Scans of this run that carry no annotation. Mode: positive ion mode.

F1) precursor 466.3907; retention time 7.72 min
# mass/charge|Intensity
133.1289|129
155.1929|76
177.1436|489
177.1668|155
196.1908|89
197.0747|86
237.1761|83
239.2226|297
240.2278|132
251.1223|343
317.2293|83
327.2878|79
427.3326|1000
428.3354|208
445.3389|86
449.5263|944
450.5266|195
451.5345|119

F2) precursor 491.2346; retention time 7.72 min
# mass/charge|Intensity
105.0643|291
113.1453|71
123.0813|74
139.1491|68
147.1637|77
149.0245|71
160.1732|68
175.0888|71
177.0412|77
177.1441|1000
178.1435|98
248.2054|187
266.2204|128
271.7397|68
283.2665|71
327.3241|83
473.4453|223
488.4074|71

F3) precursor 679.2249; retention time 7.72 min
# mass/charge|Intensity
102.0977|54
124.1178|32
133.1253|47
137.1470|37
146.1379|47
155.1483|32
177.1656|68
199.1850|41
221.2045|93
254.2183|40
265.2495|57
277.2986|44
337.2076|515
338.2103|89
351.3493|32
365.2485|1000
366.2518|299
645.6709|32

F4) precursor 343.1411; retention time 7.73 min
# mass/charge|Intensity
91.0808|37
105.0651|552
129.0921|52
146.1114|43
149.0731|37
163.1254|1000
164.1290|178
165.2153|48
185.1785|44
217.1872|39
253.1492|37
255.2860|43
258.1534|48
264.2109|56
285.1202|43
300.1264|39
302.2245|37
309.2967|37

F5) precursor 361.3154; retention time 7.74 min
# mass/charge|Intensity
105.0312|267
106.0363|67
151.0941|75
163.0730|1000
164.0770|151
321.1102|57

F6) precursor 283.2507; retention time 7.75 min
# mass/charge|Intensity
97.0638|317
107.0851|187
111.1150|227
121.0985|260
125.0950|240
135.1142|377
139.1085|270
149.1301|410
153.1247|220
163.1469|273
167.1418|277
177.1600|250
178.1692|193
181.1553|330
182.1584|207
191.1776|337
247.2383|1000
265.2467|367

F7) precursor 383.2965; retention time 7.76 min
# mass/charge|Intensity
95.0814|480
106.9579|460
111.0443|460
141.9829|520
142.9344|480
143.0152|480
143.0710|560
181.0577|460
183.1020|500
189.0011|460
245.0682|600
252.0769|480
279.2228|540
341.1743|820
343.1770|500
381.1392|480
381.2130|720
381.2613|1000

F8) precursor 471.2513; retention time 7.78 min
# mass/charge|Intensity
133.0845|419
137.1330|295
175.0120|486
175.0978|314
177.1153|286
232.1237|276
260.2064|276
295.2229|486
319.1248|333
340.2023|400
340.7046|410
391.3309|343
427.1989|724
428.1994|1000
435.3841|591
451.3600|324
459.2754|295
463.3244|295

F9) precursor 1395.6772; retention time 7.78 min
# mass/charge|Intensity
105.0309|129
177.0894|469
201.1103|1000
202.1122|117
255.1576|201
273.1670|232
377.1927|603
378.1980|155
383.2007|110
401.2152|502
402.2159|124
473.2728|183
577.2986|137
578.2992|148
601.3181|166
801.4258|187
977.5045|129
1377.7202|112

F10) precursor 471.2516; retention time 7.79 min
# mass/charge|Intensity
145.1200|226
175.0132|541
177.0903|245
178.1137|258
188.1006|296
263.0645|315
295.2226|289
319.1286|271
340.2088|252
351.1915|359
365.1294|239
427.1989|1000
428.2001|554
435.3816|277
436.3902|226
469.2974|264
469.3661|252
469.7076|277

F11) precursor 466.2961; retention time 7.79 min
# mass/charge|Intensity
102.0660|113
105.0308|300
123.0419|105
175.0149|71
177.0883|1000
178.0916|153
243.1455|116
251.0399|142
255.1931|103
327.2492|226
337.1160|66
340.2033|63
407.1951|63
421.3492|79
427.1998|516
428.2012|166
459.0880|63
464.3286|71

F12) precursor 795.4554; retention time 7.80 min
# mass/charge|Intensity
115.0711|376
117.0887|1000
133.0827|751
144.0729|390
157.1194|489
166.1241|369
175.1305|270
177.1088|837
188.1019|326
204.1489|319
221.1350|397
233.1708|433
265.1623|503
337.0958|262
365.1362|270
605.3761|347
669.3425|532
670.3510|411

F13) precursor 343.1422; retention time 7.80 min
# mass/charge|Intensity
105.0319|501
106.0357|75
119.0857|36
163.0737|1000
164.0781|127
235.2129|48
285.2415|34
287.0306|45
288.1331|47
291.1920|34
305.1325|39
311.1912|36
327.0758|43
340.2200|38
340.3910|47
341.2650|31

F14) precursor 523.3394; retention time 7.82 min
# mass/charge|Intensity
146.0964|64
149.1279|70
150.1298|86
177.0851|132
177.1136|86
247.2518|70
264.1176|73
283.1808|116
311.2006|67
325.2742|80
365.1240|64
479.3930|180
480.3923|107
490.3550|70
504.4247|70
507.5060|73
521.2109|1000
521.3416|334

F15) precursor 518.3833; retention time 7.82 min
# mass/charge|Intensity
105.0310|427
107.0834|154
177.0894|1000
178.0948|236
189.1067|134
227.1264|524
228.1297|244
245.1358|549
313.2705|492
314.2722|313
331.2862|167
375.2382|187
377.1904|305
481.3447|281
482.3534|171
483.3647|480
484.3735|386
501.3590|163

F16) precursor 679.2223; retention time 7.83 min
# mass/charge|Intensity
117.0905|39
133.0844|62
175.1281|37
177.1094|42
193.1095|32
232.1243|45
233.1709|37
311.1982|36
337.1023|563
338.1038|111
339.1082|39
347.3256|32
365.1329|1000
366.1364|296
367.1399|69
677.3303|50

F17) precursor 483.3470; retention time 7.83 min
# mass/charge|Intensity
99.0813|326
107.0832|405
109.0982|270
123.1200|270
125.0962|483
128.1516|281
171.0139|281
171.0994|921
189.1100|776
195.1208|270
219.1416|270
227.1260|1000
239.2361|832
435.3645|562
445.3567|393
480.3804|674
481.3058|292
481.3633|607

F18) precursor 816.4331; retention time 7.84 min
# mass/charge|Intensity
105.0326|234
117.0904|124
133.0854|124
137.0342|135
175.1304|224
177.0893|589
201.1105|165
255.1567|138
377.1931|387
471.2667|209
577.2974|1000
578.3042|456
579.3099|133
605.3436|152
617.2903|155
659.2791|138
799.4334|542
800.4401|320

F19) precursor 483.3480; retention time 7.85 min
# mass/charge|Intensity
95.0853|393
97.0996|428
107.0854|428
111.1160|464
136.1222|428
141.1082|696
171.1002|411
175.0123|1000
179.1740|428
191.0995|428
195.1305|554
227.1234|625
239.1468|554
333.0581|482
435.3688|982
441.2099|607
447.3750|500
480.3844|607

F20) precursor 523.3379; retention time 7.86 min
# mass/charge|Intensity
121.0595|62
123.0362|62
163.1024|68
207.0664|65
221.1387|68
251.0497|65
263.0460|65
264.1219|97
283.2672|68
292.2311|68
354.1917|68
379.1004|74
429.0981|68
485.2220|65
487.3703|112
493.2297|79
521.2125|1000
521.3165|74

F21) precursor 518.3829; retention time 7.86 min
# mass/charge|Intensity
105.0312|562
136.0127|390
177.0876|1000
178.0904|219
227.1250|322
228.1308|253
235.0823|294
245.1382|226
313.2709|418
327.2925|253
347.1404|192
362.7211|185
375.2347|493
377.1957|486
483.3669|740
484.3679|329
515.2950|192
516.3939|370

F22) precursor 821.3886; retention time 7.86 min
# mass/charge|Intensity
105.0313|418
111.0444|135
177.0899|582
221.1359|153
223.0934|133
233.1708|136
345.1236|185
377.1957|129
399.1743|141
423.1968|176
527.2184|141
578.3041|282
579.3118|147
599.2800|1000
600.2853|511
601.2861|135
617.2911|857
618.2971|405

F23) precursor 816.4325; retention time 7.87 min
# mass/charge|Intensity
105.0322|321
111.0420|290
117.0888|109
129.0537|116
177.0892|653
201.1096|147
377.1951|186
378.1959|104
405.2361|125
471.2683|190
577.2993|1000
578.3035|520
579.3052|118
599.2806|261
605.3389|131
617.2911|225
799.4364|415
800.4366|192

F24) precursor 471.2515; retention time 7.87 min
# mass/charge|Intensity
145.0984|169
155.1357|176
156.1549|190
158.9022|162
175.0107|331
179.0941|197
217.1433|254
229.0668|162
239.2409|197
281.2030|169
295.2243|162
295.2808|155
313.2740|465
433.3521|162
435.3766|225
455.3722|1000
456.3686|162
469.3427|211

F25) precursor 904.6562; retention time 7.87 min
# mass/charge|Intensity
115.1113|714
117.0883|732
133.0843|571
173.1507|1000
175.1303|839
231.1953|875
233.1700|696
249.2000|607
291.2115|696
347.2808|875
359.7207|518
365.1326|518
405.3290|892
599.2900|518
700.4698|607
887.6487|892
888.6724|964
889.6807|518

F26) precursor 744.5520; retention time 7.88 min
# mass/charge|Intensity
102.0649|146
117.0904|278
118.0891|149
133.0837|222
157.1195|258
173.1525|146
177.1103|275
186.1210|166
221.1347|377
243.1485|228
309.1892|192
313.3087|291
337.1014|410
357.3342|192
385.2322|394
727.5553|1000
728.5565|397
729.5526|192

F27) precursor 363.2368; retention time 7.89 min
# mass/charge|Intensity
99.1149|160
101.0622|109
105.0314|374
106.0341|397
107.0381|97
121.0277|265
149.0224|1000
151.0241|93
155.8147|89
163.0717|626
164.0758|284
165.0761|86
167.0355|144
247.1349|148
265.1413|86
301.1309|93
303.0730|86
336.3180|113

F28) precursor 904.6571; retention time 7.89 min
# mass/charge|Intensity
108.0876|585
137.1027|566
165.0852|566
173.1501|831
177.0836|660
231.1948|566
233.1724|774
289.2315|849
291.2122|944
348.4268|547
365.1289|566
377.1960|566
523.3810|623
710.9217|528
795.9889|585
822.4310|755
887.6640|1000
888.6718|849

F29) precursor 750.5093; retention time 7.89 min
# mass/charge|Intensity
117.0884|229
118.0941|130
124.0799|205
133.0845|350
146.0930|145
157.1227|118
166.1225|133
177.1102|187
199.1259|124
221.1357|229
233.1730|196
243.1536|154
251.0440|114
365.1329|151
385.2323|1000
386.2357|346
746.5844|256
747.5884|145

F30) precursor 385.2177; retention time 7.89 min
# mass/charge|Intensity
106.0714|651
109.1049|604
123.0781|465
167.0539|442
221.0706|535
264.2403|581
273.2486|465
275.2735|535
287.1262|767
360.3242|442
377.2252|511
383.1643|349
383.2500|1000
383.2823|651
383.3179|790

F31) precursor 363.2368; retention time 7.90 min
# mass/charge|Intensity
99.1163|68
105.0322|103
106.0340|94
121.0272|260
149.0211|1000
150.0247|98
163.0728|287
164.0754|235
165.0777|68
167.0297|125
175.1096|47
243.0950|103
247.1285|64
265.1401|57
317.2351|49
336.3280|45
336.3644|45
361.2354|82

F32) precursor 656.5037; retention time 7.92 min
# mass/charge|Intensity
117.0891|67
125.1275|38
133.0844|161
161.1142|39
177.1088|134
221.1369|74
265.1606|69
269.2848|32
309.1874|54
313.3062|187
314.3111|33
357.3331|138
387.1909|32
415.2512|104
416.2510|36
639.5029|1000
640.5040|299
641.5042|89

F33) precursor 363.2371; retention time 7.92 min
# mass/charge|Intensity
105.0303|104
106.0354|70
121.0262|214
133.0867|36
149.0213|1000
150.0247|103
163.0734|250
164.0766|190
165.0747|49
167.0327|79
235.1275|31
243.0971|123
247.1320|57
265.1417|96
339.1025|31
341.0332|39
361.2402|33

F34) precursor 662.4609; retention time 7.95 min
# mass/charge|Intensity
123.0450|400
134.0909|417
175.1254|450
177.1113|417
197.1240|450
243.1830|400
253.1354|467
278.8177|483
284.1814|433
325.2419|400
337.0984|650
365.1369|1000
391.7344|500
482.3116|417
641.5001|800
658.5281|750
659.2264|500
659.3633|683

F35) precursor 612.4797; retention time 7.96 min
# mass/charge|Intensity
133.0833|230
177.1094|166
178.1136|51
221.1359|98
225.2601|52
265.1623|74
269.2839|43
283.1706|48
309.1874|41
313.3060|153
327.2013|43
357.3360|106
371.2246|171
372.2296|42
551.4481|36
595.4758|1000
596.4774|401
597.4814|77

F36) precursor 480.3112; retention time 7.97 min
# mass/charge|Intensity
105.0322|160
129.0517|49
177.0895|1000
178.0914|112
269.2086|44
341.2644|99
342.2673|39
463.3008|55

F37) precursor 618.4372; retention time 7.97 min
# mass/charge|Intensity
95.0834|523
111.0431|659
133.0890|455
175.0044|500
181.1862|545
208.0373|591
261.2208|500
281.2463|477
292.0305|477
310.2800|568
350.1956|477
472.2502|477
596.7292|523
598.4709|1000
603.4355|500
614.5061|705
616.3583|500
616.6101|477

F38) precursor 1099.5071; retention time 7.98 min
# mass/charge|Intensity
105.0325|140
111.0429|52
177.0893|1000
178.0918|84
183.0991|49
201.1105|66
255.1560|66
377.1938|523
378.1969|118
577.2993|286
578.3018|77
777.4033|203
778.4077|66
905.4510|53
977.5089|42

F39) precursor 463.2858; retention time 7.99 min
# mass/charge|Intensity
105.0323|197
123.0418|49
129.0524|43
141.1624|44
177.0894|1000
178.0917|132
269.2072|47
341.2648|166

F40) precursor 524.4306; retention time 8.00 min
# mass/charge|Intensity
133.0839|160
177.1101|130
269.2818|33
283.1736|215
284.1766|33
313.3077|105
314.3091|33
357.3341|42
507.4235|1000
508.4268|304
509.4286|35

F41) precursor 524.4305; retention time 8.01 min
# mass/charge|Intensity
133.0837|139
177.1100|122
221.1348|57
269.2826|36
283.1726|258
284.1756|44
313.3077|112
507.4232|1000
508.4276|251
509.4288|52
521.2103|39
522.2163|41

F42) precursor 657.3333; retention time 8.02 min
# mass/charge|Intensity
101.0589|400
105.0307|871
111.0384|643
177.0868|1000
178.0922|529
202.1125|614
212.1465|400
213.1090|400
233.1712|414
309.2811|414
313.2372|757
314.2427|628
336.1783|400
378.2050|543
397.9246|514
514.3399|543
639.4954|557
655.4286|471

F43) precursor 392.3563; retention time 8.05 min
# mass/charge|Intensity
97.1004|35
107.0675|47
111.1139|33
133.0847|268
134.0905|45
141.1610|38
151.0956|1000
152.0966|87
155.1769|45
169.1893|32
225.2568|58
251.0443|43
313.3073|91
375.3449|864
376.3476|313
377.3485|57

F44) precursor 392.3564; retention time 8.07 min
# mass/charge|Intensity
107.0723|82
127.1464|73
133.0839|329
134.0863|89
139.1437|58
141.1661|58
151.0950|1000
152.0976|147
177.0916|53
179.0888|46
183.2042|41
213.1671|36
225.2544|99
251.0427|99
269.2827|58
337.1016|40
375.3451|882
376.3458|238

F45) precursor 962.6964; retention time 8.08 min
# mass/charge|Intensity
115.1122|342
117.0886|447
173.1533|737
201.1080|369
231.1942|1000
289.2317|487
292.2119|342
327.0226|369
341.2634|776
473.2719|434
485.2815|671
501.2498|513
529.2767|408
542.3710|355
742.4910|434
801.4232|487
945.7032|382
960.6423|382

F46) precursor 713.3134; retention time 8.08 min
# mass/charge|Intensity
105.0303|360
106.0373|237
111.0405|266
115.0738|187
175.1293|399
177.0887|808
183.1019|207
251.9127|202
337.0999|838
338.1005|177
353.2959|409
354.3023|251
365.1327|1000
366.1392|227
377.1942|389
378.1912|355
379.1959|197
417.1817|207

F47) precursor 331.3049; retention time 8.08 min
# mass/charge|Intensity
105.0316|340
106.0325|47
107.0689|121
108.0669|52
141.1549|52
147.0809|71
149.0574|1000
150.0613|180
167.1028|52
178.9824|54
202.1013|57
208.2065|49
274.2386|57
277.1658|59
290.6798|57
296.2962|52
313.1969|49
329.2050|57

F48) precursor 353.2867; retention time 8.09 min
# mass/charge|Intensity
151.0933|500
177.0883|476
194.0543|691
200.0770|572
213.0829|762
237.9774|572
247.0392|548
255.0845|452
267.2740|500
271.2279|476
295.2803|429
296.2758|452
313.2880|1000
327.2888|476
331.3002|667
351.1151|452
351.1412|452
351.2095|881

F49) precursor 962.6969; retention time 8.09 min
# mass/charge|Intensity
111.0447|409
115.1106|783
117.0896|470
173.1515|1000
231.1948|662
273.1643|385
289.2336|433
341.2637|674
401.2181|482
405.3236|506
406.3129|409
473.2744|578
474.2743|542
505.3410|373
541.3676|373
601.3116|795
673.3886|385
945.7104|421

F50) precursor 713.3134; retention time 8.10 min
# mass/charge|Intensity
105.0328|688
106.0326|184
117.0906|136
175.0119|154
177.0896|289
196.9918|246
283.1588|211
322.1915|149
337.1006|1000
353.3000|158
365.1342|552
366.1412|215
377.1865|263
378.1971|154
379.1999|149
399.1734|175
455.2662|140
577.3002|175

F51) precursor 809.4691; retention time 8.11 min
# mass/charge|Intensity
111.0420|546
115.0759|379
117.0889|546
137.1033|444
166.0892|324
177.1051|454
194.1347|361
341.2650|500
469.2375|1000
470.2365|472
509.3073|889
537.2988|352
577.3650|583
578.3775|379
683.3587|648
724.4278|342
788.5261|333
805.5527|379

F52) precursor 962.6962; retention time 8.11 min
# mass/charge|Intensity
115.1106|397
165.0914|382
173.1515|1000
178.1147|486
231.1912|559
273.1653|574
291.2131|441
341.2650|647
342.2703|603
347.2728|633
365.1345|412
384.2468|412
405.3106|544
473.2716|412
485.2831|574
501.2602|544
741.4833|441
880.4443|441

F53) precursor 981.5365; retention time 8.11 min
# mass/charge|Intensity
201.1105|638
221.1380|406
279.1630|406
401.2140|609
485.2883|406
495.2548|435
509.3015|478
549.3318|406
563.3569|1000
623.2830|420
635.3903|420
641.3104|724
642.3217|478
695.3529|420
709.4170|696
763.4570|652
842.4246|464
964.8108|493

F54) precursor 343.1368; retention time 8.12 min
# mass/charge|Intensity
105.0322|512
106.0338|58
163.0733|1000
164.0774|112
169.0178|31
223.1328|32
261.2562|43
267.1375|35
327.0838|32
337.9378|31
340.3983|32
341.2601|108

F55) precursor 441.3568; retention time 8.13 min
# mass/charge|Intensity
93.0702|436
107.0851|447
109.1010|404
119.0855|372
121.0999|766
123.1177|468
135.0795|702
135.1147|787
145.0960|415
147.1136|394
149.0936|1000
149.1302|404
161.1340|351
189.1630|394
203.1371|394
233.1850|415
287.2326|479
297.2519|553

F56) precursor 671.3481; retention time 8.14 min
# mass/charge|Intensity
105.0302|867
137.1051|450
177.0902|717
177.1110|800
178.0912|633
243.1547|450
275.1515|450
283.2604|500
297.1833|450
327.2431|700
365.1418|484
367.2485|450
383.2071|1000
401.2136|500
469.3613|550
500.2484|484
668.4194|567
669.5366|550

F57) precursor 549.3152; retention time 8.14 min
# mass/charge|Intensity
103.0526|473
105.0664|400
109.0633|418
133.1050|564
135.0433|400
153.0549|455
185.0792|800
209.2233|437
240.9246|437
255.2020|437
281.1396|400
294.1613|437
349.2772|455
362.1721|418
395.7820|455
449.3745|1000
471.3629|818
537.0074|418

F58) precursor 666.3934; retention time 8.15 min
# mass/charge|Intensity
105.0319|268
124.0505|195
141.1114|119
177.0892|1000
178.0952|146
227.1796|123
321.1137|138
323.1441|134
327.2498|483
365.1359|142
366.1378|123
377.1938|483
378.1972|172
505.2457|126
527.3513|195
528.3661|130
529.3575|119
650.3951|130

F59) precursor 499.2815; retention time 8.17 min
# mass/charge|Intensity
105.0325|412
123.0430|198
129.0196|183
139.0464|183
141.1093|305
167.1115|237
177.0878|847
178.0936|206
191.1022|183
209.1149|321
219.1710|176
230.1996|183
328.7038|168
337.3051|168
377.2019|176
451.3440|237
465.3545|1000
483.3667|176

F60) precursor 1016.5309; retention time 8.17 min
# mass/charge|Intensity
105.0316|226
111.0427|150
177.0888|1000
183.0986|127
201.1127|248
255.1569|242
377.1928|280
423.1955|147
477.2392|120
545.2337|128
599.2830|125
777.4073|842
778.4094|302
799.3860|790
800.3945|169
817.3928|309
999.5412|350
1000.5461|490

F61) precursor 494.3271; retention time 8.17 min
# mass/charge|Intensity
101.0583|33
105.0323|60
112.0547|34
123.0402|40
129.0526|38
177.0885|1000
178.0914|124
179.0905|47
195.1276|33
239.1440|72
355.2812|112
449.3713|40
451.3404|73

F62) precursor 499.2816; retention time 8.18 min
# mass/charge|Intensity
105.0318|327
121.0354|153
132.0611|160
141.1139|233
177.0894|1000
178.0905|633
223.1536|193
239.1535|180
241.1423|200
353.2231|227
359.2872|187
391.3567|153
396.2825|153
437.9316|173
451.3512|167
465.3577|507
466.3538|247
496.3695|233

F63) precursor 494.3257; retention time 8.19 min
# mass/charge|Intensity
105.0315|107
106.0367|35
123.0402|44
177.0887|1000
178.0932|125
193.0807|32
217.0013|31
239.1508|41
283.2266|98
284.2263|47
291.2021|35
293.1768|39
299.2873|31
355.2799|68
356.2782|60
449.3691|55
455.2304|32

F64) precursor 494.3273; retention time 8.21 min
# mass/charge|Intensity
105.0329|176
106.0338|50
111.0446|32
123.0434|51
177.0890|1000
178.0936|151
191.1058|67
283.2234|87
355.2814|76
449.3872|52
477.3245|71
478.3177|49

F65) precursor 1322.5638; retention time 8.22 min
# mass/charge|Intensity
112.0463|338
123.0450|325
177.0889|1000
201.1048|450
402.2115|438
545.2311|600
599.2860|388
745.3383|638
799.3810|438
800.3701|525
945.4374|500
946.4451|625
1000.5164|338
1317.6649|600
1317.7141|375
1318.7098|538
1319.6277|438
1319.6908|463

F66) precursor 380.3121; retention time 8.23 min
# mass/charge|Intensity
99.1169|134
107.0833|74
121.0266|82
140.8881|89
141.0912|82
141.1620|1000
142.1649|119
145.1008|138
147.1043|74
149.0227|115
163.1100|78
189.0055|82
223.1424|494
295.1475|78
349.1880|78
359.2533|82
363.2990|309
364.3139|104

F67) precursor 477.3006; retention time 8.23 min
# mass/charge|Intensity
105.0320|227
106.0326|106
149.0210|64
155.0116|67
155.1802|61
172.1102|61
177.0871|1000
179.0941|64
185.1455|61
191.1792|70
239.1842|73
305.2852|70
323.0726|61
341.2645|115
351.3536|67
355.2789|233
425.3543|73
463.3931|158

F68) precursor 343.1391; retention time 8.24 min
# mass/charge|Intensity
105.0315|485
106.0366|83
127.1071|39
128.0998|37
163.0739|1000
164.0773|172
185.0034|43
201.0230|37
222.1537|37
224.1109|41
241.9996|39
273.1827|47
307.2614|37
327.0710|75
341.2253|35
341.2594|83

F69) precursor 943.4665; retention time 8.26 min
# mass/charge|Intensity
177.0882|467
178.0927|214
183.0992|201
199.1657|1000
377.1950|247
399.2682|260
412.2129|214
477.2371|234
545.2360|195
563.7308|182
567.3087|337
599.2857|286
621.3668|396
767.4194|214
821.4628|266
939.5521|188
940.5461|273
941.5487|312

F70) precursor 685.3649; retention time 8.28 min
# mass/charge|Intensity
105.0342|863
123.0428|384
125.0956|890
177.0851|603
210.1185|384
227.1251|438
321.1130|904
337.0984|603
366.1342|576
385.2756|658
386.2824|521
397.2118|644
399.1630|411
415.2257|411
483.3653|1000
603.4426|699
604.4272|397
605.4484|493

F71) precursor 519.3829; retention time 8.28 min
# mass/charge|Intensity
115.1100|255
117.0894|273
173.1512|332
177.0882|700
178.0872|173
214.1521|209
243.1708|241
269.7125|182
272.1934|200
301.2140|200
377.1956|245
510.8900|1000
511.3900|595
511.8896|354
513.3639|391
513.8653|545
516.2615|286
517.3865|195

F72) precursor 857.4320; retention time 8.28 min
# mass/charge|Intensity
105.0322|489
111.0425|427
129.0526|250
177.0893|1000
178.0921|324
201.1096|382
313.2350|324
314.2366|221
399.1749|235
481.2717|221
499.2962|346
545.2364|750
546.2376|232
599.2773|430
623.2895|268
745.3401|544
746.3378|232
853.5145|401

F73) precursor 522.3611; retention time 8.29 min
# mass/charge|Intensity
115.1092|192
116.1105|242
117.0894|349
173.1517|384
177.0887|212
233.1697|187
243.1736|323
330.2354|253
510.8881|647
511.3930|763
511.8911|187
512.3952|242
513.3711|394
513.8668|470
514.3690|212
519.4060|1000
519.9032|424
520.4012|379

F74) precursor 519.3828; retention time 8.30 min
# mass/charge|Intensity
115.1106|181
141.1130|88
173.1503|368
177.0888|277
178.0922|198
214.1528|129
231.1953|213
269.7170|146
270.2246|86
272.1977|105
297.2775|116
298.7374|103
510.8899|1000
511.3921|564
511.8937|153
513.3663|409
513.8678|200
516.2601|99

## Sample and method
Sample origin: Homo sapiens
MS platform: maXis
Study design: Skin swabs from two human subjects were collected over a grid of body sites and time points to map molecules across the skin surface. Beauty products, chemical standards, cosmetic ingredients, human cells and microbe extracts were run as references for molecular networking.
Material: skin swab
Data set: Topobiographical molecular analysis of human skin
